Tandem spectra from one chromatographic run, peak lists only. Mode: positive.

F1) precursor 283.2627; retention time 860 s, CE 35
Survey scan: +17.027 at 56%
{"mz": [84.9938,94.9810,129.0495,135.0913,151.1123,152.9614,157.0770,157.9950,163.0229,167.0908,205.1790,225.1169,239.1848,240.1679,241.0983,247.0778,255.2208,267.1788], "rel": [9.2,13.7,17.1,20.6,12.0,19.3,12.4,34.1,37.3,49.1,15.1,10.9,6.7,10.3,100.0,55.9,8.3,18.4]}

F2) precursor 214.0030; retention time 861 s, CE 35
{"mz": [157.9861,172.9051,195.9714], "rel": [8.6,100.0,13.9]}

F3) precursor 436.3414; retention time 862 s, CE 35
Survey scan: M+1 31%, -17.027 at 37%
{"mz": [337.8735,390.9766,394.9805], "rel": [4.5,100.0,3.0]}

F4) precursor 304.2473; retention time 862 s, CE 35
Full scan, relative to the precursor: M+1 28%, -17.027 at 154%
{"mz": [139.0031,151.0640,180.9904,199.0372,217.0384,258.9706,262.9008,263.7119,269.3118,272.0042,280.9440,285.7969,286.8096], "rel": [2.1,2.4,3.0,7.0,10.3,6.2,7.0,2.4,5.0,4.4,8.2,19.3,100.0]}

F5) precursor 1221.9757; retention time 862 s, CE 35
{"mz": [533.9918,554.2281,642.1169,646.4019,708.2347,746.2147,758.0230,766.0441,778.0280,878.0186,890.0143,978.0989,979.1511,990.0984,990.7655,1070.9714,1090.0684,1090.8490], "rel": [6.1,7.5,2.3,4.0,3.1,6.9,4.7,6.0,14.2,22.6,10.8,23.9,4.0,79.3,3.4,4.6,100.0,13.3]}

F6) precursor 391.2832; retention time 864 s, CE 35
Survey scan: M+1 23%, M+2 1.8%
{"mz": [148.9669,150.0620,167.1629,168.2086,259.7495,273.9293,279.1292,280.1579,305.3105,322.2281,338.9550,343.8103], "rel": [100.0,38.1,4.6,14.5,13.6,17.9,49.0,16.9,14.7,5.4,8.2,18.3]}

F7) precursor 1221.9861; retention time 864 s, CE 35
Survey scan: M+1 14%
{"mz": [553.9790,555.0265,653.8266,767.0936,778.1744,865.7565,868.1853,878.1304,879.1801,889.8929,890.9940,978.1553,990.1138,991.1085,1070.0939,1089.9934,1090.7075,1091.3243], "rel": [4.4,5.8,6.5,11.2,22.3,5.2,7.4,39.9,4.6,32.8,5.0,43.9,63.0,16.1,8.5,100.0,8.1,30.1]}

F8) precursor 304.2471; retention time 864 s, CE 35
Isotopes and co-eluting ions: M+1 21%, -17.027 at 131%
{"mz": [152.9697,198.7636,261.9620,262.8721,264.0128,287.1644], "rel": [20.8,54.6,13.1,33.2,100.0,24.7]}

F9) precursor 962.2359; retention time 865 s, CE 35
{"mz": [534.2222,925.4133,946.2927], "rel": [45.7,46.3,100.0]}

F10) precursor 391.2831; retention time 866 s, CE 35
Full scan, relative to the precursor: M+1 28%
{"mz": [148.9247,149.8802,166.9194,167.9192,201.1571,257.9402,260.1786,279.0850,280.0654,333.1429], "rel": [100.0,35.9,56.4,3.0,3.6,5.0,10.9,33.8,7.8,11.8]}

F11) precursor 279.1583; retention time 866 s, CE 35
{"mz": [149.0335,166.9346,172.9995,204.8558,237.7342,260.9686], "rel": [32.3,9.1,4.0,100.0,4.0,10.9]}

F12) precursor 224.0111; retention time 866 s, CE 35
{"mz": [142.0982,176.9513,177.8470,182.9768,192.2397,200.8051,203.0456,206.0438,207.1037,208.1147], "rel": [2.2,5.3,6.9,100.0,5.3,5.8,4.5,6.8,18.9,2.8]}

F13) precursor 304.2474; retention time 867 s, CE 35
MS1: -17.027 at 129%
{"mz": [182.9979,198.8268,223.0063,248.3062,262.8131,263.8388,286.0491,287.1157], "rel": [5.0,16.5,28.8,13.2,9.5,28.3,9.4,100.0]}

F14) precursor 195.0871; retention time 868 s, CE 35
{"mz": [88.9757,132.9179,138.0011,150.9477,153.9931,177.1089], "rel": [2.6,4.2,100.0,5.0,5.3,8.0]}

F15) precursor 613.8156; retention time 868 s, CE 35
{"mz": [284.0614,357.9935,511.2408,521.3340,537.0051,556.5282,586.8632,595.3894,596.9014], "rel": [17.0,19.0,43.3,10.9,62.7,31.9,38.9,18.1,100.0]}

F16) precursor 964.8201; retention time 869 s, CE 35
{"mz": [853.7797,942.8857], "rel": [28.3,100.0]}

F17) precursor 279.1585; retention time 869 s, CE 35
{"mz": [134.9078,148.8997,163.0795,166.9772,205.0034,221.2432,232.8138,237.9294,261.1872], "rel": [2.1,8.5,2.4,18.4,100.0,2.7,5.2,5.4,18.0]}

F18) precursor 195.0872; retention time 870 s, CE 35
{"mz": [132.9465,138.0215,150.9634,154.0101,177.0785,179.9486], "rel": [4.6,100.0,2.5,2.3,11.8,2.5]}

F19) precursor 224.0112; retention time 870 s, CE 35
{"mz": [145.0593,178.0846,182.9745,206.1797,207.0532,207.9519], "rel": [2.1,2.4,100.0,3.1,32.3,3.7]}

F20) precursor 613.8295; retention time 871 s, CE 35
{"mz": [252.9106,521.5353,568.0623,570.1705,595.4288], "rel": [11.2,41.8,100.0,13.2,93.3]}

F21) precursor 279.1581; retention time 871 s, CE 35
{"mz": [120.8594,123.1171,149.0048,166.9756,223.1935,237.8120,246.9988,263.8415], "rel": [10.5,5.6,100.0,36.6,19.1,45.7,9.7,7.2]}

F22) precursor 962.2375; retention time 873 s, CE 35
{"mz": [387.4996,884.3178,919.6491,944.6797], "rel": [100.0,83.3,59.2,23.7]}

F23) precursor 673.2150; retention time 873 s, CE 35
{"mz": [582.7357,612.7951,626.5583,637.6469,654.5804], "rel": [49.3,34.8,37.7,100.0,82.8]}

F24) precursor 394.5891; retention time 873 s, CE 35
{"mz": [133.0251,152.1193,204.2424,262.8554,264.8813,281.1320,290.8069,309.9044,331.8528,339.1916,349.2599,353.2562,375.9669,377.1541], "rel": [32.7,23.2,34.1,27.6,52.6,26.8,40.2,11.2,14.9,27.4,79.9,100.0,30.4,35.0]}

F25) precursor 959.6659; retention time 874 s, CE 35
{"mz": [891.3456,940.9182], "rel": [100.0,33.5]}

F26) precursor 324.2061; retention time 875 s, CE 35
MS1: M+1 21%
{"mz": [212.0885,268.1964], "rel": [2.7,100.0]}

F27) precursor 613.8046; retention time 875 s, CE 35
{"mz": [557.3585,559.8425,605.5314], "rel": [38.4,50.0,100.0]}

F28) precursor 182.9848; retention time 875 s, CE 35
{"mz": [141.8535,159.7118], "rel": [100.0,3.3]}

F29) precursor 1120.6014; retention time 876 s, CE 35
{"mz": [667.2390,878.2435,890.1248,1084.3879,1089.9780,1102.3070,1118.2219], "rel": [15.5,44.1,87.0,100.0,17.4,38.8,44.0]}

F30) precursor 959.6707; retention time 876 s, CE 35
{"mz": [572.1799,924.4311,931.5873,941.3550,942.8353], "rel": [84.0,55.0,48.9,100.0,34.3]}

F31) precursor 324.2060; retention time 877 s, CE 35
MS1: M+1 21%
{"mz": [212.0110,268.1732], "rel": [2.8,100.0]}

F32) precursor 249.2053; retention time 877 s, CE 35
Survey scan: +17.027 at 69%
{"mz": [100.9928,172.8671,174.9506,202.7879,204.9360,208.9711,231.1126], "rel": [3.6,100.0,9.5,2.9,2.6,3.7,8.1]}

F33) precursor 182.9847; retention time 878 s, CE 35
{"mz": [141.8554], "rel": [100.0]}

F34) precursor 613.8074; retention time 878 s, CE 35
{"mz": [595.9800], "rel": [100.0]}

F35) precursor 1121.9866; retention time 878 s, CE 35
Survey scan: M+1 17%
{"mz": [544.2431,651.7898,678.0065,766.2877,767.2662,768.4285,778.1703,790.0991,858.1853,866.2897,878.1075,879.0660,890.1566,890.8671,897.5630,970.0759,990.0394,991.1183], "rel": [5.8,3.8,8.4,2.7,3.1,2.1,17.5,4.4,3.0,2.0,32.1,4.7,42.1,2.5,2.8,3.5,100.0,14.6]}

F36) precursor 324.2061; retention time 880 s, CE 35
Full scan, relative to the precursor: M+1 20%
{"mz": [212.0783,268.1637], "rel": [2.6,100.0]}

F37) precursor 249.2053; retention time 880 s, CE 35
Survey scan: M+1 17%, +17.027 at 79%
{"mz": [114.8654,116.9404,172.9983,174.9084,202.9870,209.0726,230.9278,232.2603], "rel": [20.5,7.4,100.0,4.5,2.7,3.2,10.6,2.1]}

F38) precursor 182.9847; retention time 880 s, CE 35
{"mz": [141.8501], "rel": [100.0]}

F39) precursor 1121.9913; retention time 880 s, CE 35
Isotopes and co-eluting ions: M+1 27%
{"mz": [546.2897,666.2788,678.1974,685.0462,767.0500,778.1078,779.0955,790.0189,878.2092,879.1781,890.0662,891.0204,970.1257,971.3846,990.0585,990.9459,1103.0436], "rel": [2.6,3.3,6.6,2.3,2.7,18.4,7.7,9.0,35.9,22.7,37.9,5.1,6.2,2.5,100.0,23.1,3.7]}

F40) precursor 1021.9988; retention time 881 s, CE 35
{"mz": [443.0174,554.9945,566.0306,567.1635,678.2635,758.5217,778.1381,779.1290,790.3231,870.0004,889.9927,891.1572], "rel": [6.8,3.7,3.6,9.1,8.2,2.2,22.9,13.3,20.2,9.2,100.0,15.7]}

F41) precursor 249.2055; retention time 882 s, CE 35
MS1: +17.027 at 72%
{"mz": [114.9178,116.9831,132.8959,137.1095,171.9302,173.0086,174.8533,178.9643,192.8569,231.1483,234.8130], "rel": [34.3,11.5,7.2,2.3,6.8,100.0,9.7,3.1,4.1,5.8,3.3]}

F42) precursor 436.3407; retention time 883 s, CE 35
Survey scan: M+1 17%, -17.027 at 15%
{"mz": [391.0532,394.8706,426.1352,427.5233], "rel": [100.0,5.9,4.5,5.0]}

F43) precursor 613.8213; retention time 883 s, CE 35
{"mz": [283.0493,297.6758,380.7924,471.8700,541.4644,568.5020,594.0869,595.1533,595.9554], "rel": [25.2,21.9,24.1,38.2,69.3,28.5,100.0,35.4,38.5]}

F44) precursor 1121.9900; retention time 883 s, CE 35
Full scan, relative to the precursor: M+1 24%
{"mz": [665.9652,678.6790,679.3795,680.0776,757.8685,758.9063,765.8758,778.1326,790.1681,858.1366,878.1234,878.9607,890.0482,891.1609,989.9738,990.7825,991.4392], "rel": [3.4,7.3,2.0,3.1,2.7,4.2,3.4,26.2,11.6,7.9,32.6,10.6,28.6,17.9,100.0,37.4,2.1]}

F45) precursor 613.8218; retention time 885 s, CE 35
{"mz": [268.0594,277.0543,596.3649], "rel": [62.8,100.0,61.0]}

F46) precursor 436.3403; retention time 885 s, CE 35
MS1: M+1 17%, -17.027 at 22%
{"mz": [149.0468,391.1267,412.0587,415.8767,417.9303,419.1467], "rel": [2.2,100.0,2.9,3.8,2.9,2.9]}

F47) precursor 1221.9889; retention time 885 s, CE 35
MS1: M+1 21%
{"mz": [454.1983,654.2367,666.1678,746.4653,766.0916,778.1320,867.1373,878.1978,879.1268,890.1658,969.8364,978.0156,979.2213,990.1074,991.0968,1090.0262,1091.1429], "rel": [4.0,4.0,2.3,3.8,9.4,6.6,2.7,14.6,4.9,12.8,2.3,18.5,2.7,68.9,17.8,100.0,22.1]}

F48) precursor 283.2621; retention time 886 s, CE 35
{"mz": [95.0554,109.0291,123.0974,129.1597,133.1223,136.8956,153.1165,155.0019,157.1810,162.9578,205.2457,213.1442,225.2133,241.1420,241.9162,247.2289,265.3056,280.9122], "rel": [11.7,4.6,3.7,2.9,3.3,7.7,4.0,4.1,2.9,5.8,8.3,16.4,7.6,18.1,17.7,20.4,100.0,8.7]}

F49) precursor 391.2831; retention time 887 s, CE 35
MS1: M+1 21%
{"mz": [149.0305,149.9837,166.9158,168.0191,260.2966,278.9096,279.8926,351.0948,374.3182,375.0252,378.8851], "rel": [100.0,60.6,42.5,2.1,19.0,28.0,33.0,5.6,2.6,2.7,4.7]}

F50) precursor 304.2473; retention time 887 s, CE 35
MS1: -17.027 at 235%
{"mz": [182.9483,199.2534,210.1289,238.2585,259.0658,261.2497,263.0877,280.9475,287.0933,293.0920], "rel": [3.7,3.3,4.1,7.8,9.1,9.5,39.0,3.2,100.0,9.9]}

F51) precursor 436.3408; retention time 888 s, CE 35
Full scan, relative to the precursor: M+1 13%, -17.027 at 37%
{"mz": [258.0825,391.1162], "rel": [2.5,100.0]}

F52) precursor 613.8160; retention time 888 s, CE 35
{"mz": [357.1407,529.8989,595.6988], "rel": [37.6,100.0,14.0]}

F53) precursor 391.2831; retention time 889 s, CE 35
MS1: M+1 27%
{"mz": [111.8403,148.9523,149.9646,166.9156,167.8634,216.0070,260.1378,260.8517,278.3161,279.0405,280.0478,334.7085,337.1501,345.8827,350.8454,375.2539], "rel": [6.7,100.0,44.9,55.8,13.4,3.4,16.2,13.3,2.4,38.0,79.2,3.0,3.1,7.2,17.6,7.2]}

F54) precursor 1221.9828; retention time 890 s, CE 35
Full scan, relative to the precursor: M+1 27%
{"mz": [463.1324,678.3022,743.9471,870.1578,877.9056,879.2747,890.1764,978.3114,979.0134,990.1346,991.0245,998.1365,1023.3788,1070.0061,1090.0812,1091.1885,1125.5988,1221.9812], "rel": [6.8,6.6,11.4,9.8,21.1,8.6,36.4,39.3,26.0,70.6,14.9,6.7,8.9,10.1,100.0,39.8,27.4,72.4]}

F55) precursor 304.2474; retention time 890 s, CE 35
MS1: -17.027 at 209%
{"mz": [188.1662,198.8692,224.2238,258.2035,261.0048,263.0010,263.8940,281.8894,282.7621,283.9564,285.9815,286.8348], "rel": [2.2,10.0,2.0,6.1,2.3,18.8,8.7,3.4,13.7,2.2,40.5,100.0]}

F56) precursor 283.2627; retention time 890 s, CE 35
{"mz": [94.9694,100.8691,123.0167,137.1532,140.9987,149.0737,153.1159,165.0918,176.8746,191.2348,195.1932,199.1133,213.1367,223.0298,241.0569,242.0129,247.2094,265.1571], "rel": [3.5,3.3,6.1,6.1,4.8,15.3,2.9,8.8,5.3,4.4,3.2,3.0,6.8,3.3,13.8,9.5,38.7,100.0]}

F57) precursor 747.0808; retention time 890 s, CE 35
{"mz": [243.1087,463.0137,696.6778,697.7825,728.4529,733.1234], "rel": [26.1,24.2,18.3,26.1,100.0,99.7]}

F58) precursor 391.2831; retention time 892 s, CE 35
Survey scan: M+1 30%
{"mz": [149.0198,150.0516,166.9139,168.0802,260.0058,260.7229,278.8212,279.8691,311.2584,347.9442,351.1021,354.2610,372.2065,374.3126,375.1633], "rel": [100.0,35.6,16.1,4.2,4.9,23.6,24.1,42.9,3.3,3.4,8.8,8.3,11.8,13.0,2.7]}

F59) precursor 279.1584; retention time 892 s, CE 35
{"mz": [148.9985,167.0104,204.8548,232.9896,237.7629,261.1026], "rel": [23.0,14.5,100.0,2.3,2.9,11.5]}

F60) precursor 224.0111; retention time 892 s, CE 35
{"mz": [139.1471,156.0863,166.8577,177.9788,182.9468,193.0949,204.2207,207.1474,208.0449], "rel": [2.5,3.1,2.9,6.0,100.0,2.1,5.9,41.0,12.8]}

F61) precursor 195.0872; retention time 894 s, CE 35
{"mz": [133.0315,137.9446,151.0478,177.0419], "rel": [4.8,100.0,4.2,9.2]}

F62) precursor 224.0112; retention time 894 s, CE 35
{"mz": [151.0930,177.9196,182.9320,200.9333,207.1740,208.2127], "rel": [2.2,7.5,100.0,6.1,43.1,5.0]}

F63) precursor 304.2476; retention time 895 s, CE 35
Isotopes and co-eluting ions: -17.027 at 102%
{"mz": [199.0587,223.8864,226.0153,243.9971,255.0282,258.9613,262.7156,264.0081,273.9568,287.0051], "rel": [10.4,3.5,2.7,3.2,6.3,4.8,18.7,15.3,2.4,100.0]}

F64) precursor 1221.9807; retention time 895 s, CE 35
{"mz": [554.2246,565.9067,765.7894,767.3948,866.1091,867.0021,878.1168,977.9641,989.7400,990.3530,991.4781,997.7675,1090.0936,1091.0809,1110.1392,1178.1389,1191.1746], "rel": [5.5,14.7,8.5,3.3,24.7,11.2,27.7,37.4,50.8,6.1,2.9,9.3,100.0,25.3,16.9,5.3,5.7]}

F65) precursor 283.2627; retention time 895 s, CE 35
{"mz": [95.1036,97.1075,133.0540,134.9962,149.0138,165.0791,179.0714,181.1778,202.9019,213.2469,239.0891,241.2207,242.0057,247.2497,255.1923,265.2349,266.8562], "rel": [3.1,2.1,2.7,12.9,9.5,6.7,3.5,2.9,2.1,4.0,3.8,5.6,9.4,34.0,2.5,100.0,5.0]}

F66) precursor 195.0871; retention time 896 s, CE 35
{"mz": [88.9067,109.9146,132.9225,137.9862,151.1150,177.0794], "rel": [3.0,3.0,7.7,100.0,3.7,6.2]}

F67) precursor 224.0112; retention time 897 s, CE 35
{"mz": [182.8988,196.0827,200.7678,205.2236,205.9569,207.1327,208.0982], "rel": [100.0,4.5,7.9,3.2,5.9,27.4,9.6]}

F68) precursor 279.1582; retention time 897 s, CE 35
{"mz": [148.9989,166.9334,173.1648,204.8569,222.8763,233.0318,261.2285], "rel": [9.2,6.2,3.3,100.0,2.2,2.3,3.2]}

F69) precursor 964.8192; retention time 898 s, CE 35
{"mz": [955.1006], "rel": [100.0]}

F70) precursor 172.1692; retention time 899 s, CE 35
{"mz": [121.0034,125.9948,130.8628,148.8306,154.1015], "rel": [3.5,2.3,100.0,3.8,14.2]}

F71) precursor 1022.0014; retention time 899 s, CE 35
{"mz": [460.9847,533.9572,566.1679,573.7898,658.4022,666.0197,667.1193,676.0094,678.0850,679.2584,757.8853,778.2927,790.2502,859.9379,870.0081,890.1652,891.0398,965.4055], "rel": [2.7,5.8,4.9,3.0,2.5,4.3,8.4,2.3,17.5,3.0,7.1,35.0,25.7,2.9,4.5,100.0,22.1,4.0]}

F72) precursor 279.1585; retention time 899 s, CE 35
{"mz": [149.0004,166.9147,201.8389,204.8734,237.1221,252.2360,261.0918], "rel": [27.6,11.9,3.3,100.0,3.2,2.5,8.7]}

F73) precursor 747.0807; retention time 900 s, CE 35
{"mz": [729.8313], "rel": [100.0]}

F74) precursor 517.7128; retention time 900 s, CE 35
{"mz": [243.2825,340.1255,411.2950,436.9730,455.8147,471.1465,499.6534], "rel": [64.5,85.5,46.2,39.1,33.6,100.0,30.3]}

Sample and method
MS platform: LTQ-FT (Thermo Fisher Scientific)
Sample: blank injection
Data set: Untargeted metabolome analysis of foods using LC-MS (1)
